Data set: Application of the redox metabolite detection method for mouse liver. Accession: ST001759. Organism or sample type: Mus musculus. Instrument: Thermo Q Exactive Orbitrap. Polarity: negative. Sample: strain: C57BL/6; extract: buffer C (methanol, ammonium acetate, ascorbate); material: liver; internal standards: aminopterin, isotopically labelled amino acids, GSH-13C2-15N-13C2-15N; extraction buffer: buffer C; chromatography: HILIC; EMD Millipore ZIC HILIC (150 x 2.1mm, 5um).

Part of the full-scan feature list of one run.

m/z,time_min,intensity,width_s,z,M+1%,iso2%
132.067,8.47,3.9e4,15,-,-,-
293.051,8.47,3.6e4,12,-,-,-
361.007,8.47,3.5e4,13,-,-,-
105.936,8.47,3.1e4,9,-,-,-
247.040,8.47,3.0e4,13,-,-,-
261.059,8.47,2.9e4,5,-,-,-
166.023,8.47,2.4e4,15,-,-,-
290.088,8.47,2.4e4,10,-,-,-
323.079,8.50,1.4e5,8,1,10,-
197.987,8.50,7.6e4,48,-,-,-
280.029,8.50,6.5e4,11,-,-,-
282.034,8.50,5.5e4,21,-,-,-
205.052,8.50,4.6e4,11,-,-,-
385.117,8.50,4.4e4,11,-,-,-
279.039,8.50,3.6e4,5,-,-,-
322.083,8.50,3.6e4,5,-,-,-
125.900,8.50,3.5e4,9,-,-,-
146.961,8.50,3.4e4,14,-,-,-
176.028,8.50,3.3e4,9,-,-,-
196.011,8.50,3.3e4,6,-,-,-
394.966,8.50,3.2e4,5,-,-,-
255.019,8.50,3.2e4,15,-,-,-
155.072,8.50,2.8e4,20,-,-,-
161.057,8.50,2.8e4,12,-,-,-
154.943,8.50,2.4e4,9,-,-,-
125.097,8.50,2.4e4,122,-,-,-
162.041,8.50,2.2e4,6,-,-,-
159.103,8.50,2.2e4,32,-,-,-
283.030,8.52,1.8e5,24,-,-,-
96.978,8.52,1.0e5,30,-,-,-
307.085,8.52,6.1e4,14,-,-,-
239.140,8.52,3.6e4,27,-,-,-
413.110,8.52,3.6e4,3,-,-,-
107.050,8.52,3.5e4,17,-,-,-
266.151,8.52,3.1e4,9,-,-,-
112.040,8.52,3.1e4,18,-,-,-
427.127,8.52,3.0e4,8,-,-,-
192.103,8.52,3.0e4,8,-,-,-
96.985,8.52,2.8e4,108,-,-,-
199.134,8.52,2.4e4,14,-,-,-
92.026,8.52,2.3e4,6,-,-,-
354.076,8.52,2.3e4,9,-,-,-
370.099,8.52,2.2e4,9,-,-,-
247.063,8.54,2.3e4,9,-,-,-
257.026,8.55,4.5e4,7,-,-,-
149.097,8.55,4.2e4,134,-,-,-
127.999,8.55,4.0e4,38,-,-,-
347.060,8.55,3.4e4,13,-,-,-
116.080,8.55,3.1e4,8,-,-,-
169.098,8.55,2.7e4,6,-,-,-
395.013,8.55,2.5e4,5,-,-,-
322.997,8.55,2.5e4,3,-,-,-
344.979,8.55,2.4e4,3,-,-,-
83.014,8.57,1.8e5,12,-,-,-
133.087,8.57,7.6e4,174,-,-,-
187.061,8.57,4.3e4,23,-,-,-
195.027,8.57,4.0e4,7,-,-,-
396.084,8.57,2.8e4,7,-,-,-
417.188,8.57,2.2e4,12,-,-,-
336.092,8.57,2.2e4,9,-,-,-
358.025,8.59,3.7e4,6,-,-,-
326.188,8.60,7.3e4,22,-,-,-
312.172,8.60,6.1e4,10,-,-,-
141.092,8.60,5.6e4,83,-,-,-
309.174,8.60,5.0e4,4,-,-,-
169.992,8.60,4.5e4,66,-,-,-
289.054,8.60,3.5e4,15,-,-,-
383.127,8.60,3.2e4,15,-,-,-
299.036,8.60,3.0e4,13,-,-,-
346.056,8.60,2.9e4,4,-,-,-
367.358,8.60,2.9e4,4,-,-,-
239.202,8.60,2.8e4,4,-,-,-
293.019,8.60,2.7e4,4,-,-,-
435.136,8.60,2.6e4,9,-,-,-
401.112,8.60,2.5e4,3,-,-,-
270.252,8.60,2.4e4,4,-,-,-
195.036,8.62,1.9e5,9,-,-,-
409.061,8.62,6.8e4,6,-,-,-
200.054,8.62,4.1e4,6,-,-,-
241.144,8.62,4.0e4,4,-,-,-
251.009,8.62,3.7e4,7,-,-,-
402.104,8.62,3.1e4,4,-,-,-
294.135,8.62,2.7e4,3,-,-,-
265.164,8.62,2.6e4,10,-,-,-
375.079,8.62,2.4e4,13,-,-,-
191.067,8.65,9.1e4,21,-,-,-
221.048,8.65,7.0e4,6,-,-,-
461.131,8.65,5.6e4,4,-,-,-
298.029,8.65,5.5e4,12,-,-,-
337.206,8.65,3.8e4,4,-,-,-
137.025,8.65,3.7e4,66,-,-,-
377.002,8.65,3.4e4,4,-,-,-
295.097,8.65,3.3e4,3,-,-,-
253.010,8.65,2.9e4,13,-,-,-
277.054,8.65,2.8e4,3,-,-,-
431.031,8.65,2.5e4,4,-,-,-
262.153,8.65,2.5e4,4,-,-,-
338.078,8.65,2.3e4,6,-,-,-
299.025,8.67,2.0e5,17,-,-,-
141.017,8.67,1.9e5,21,-,-,-
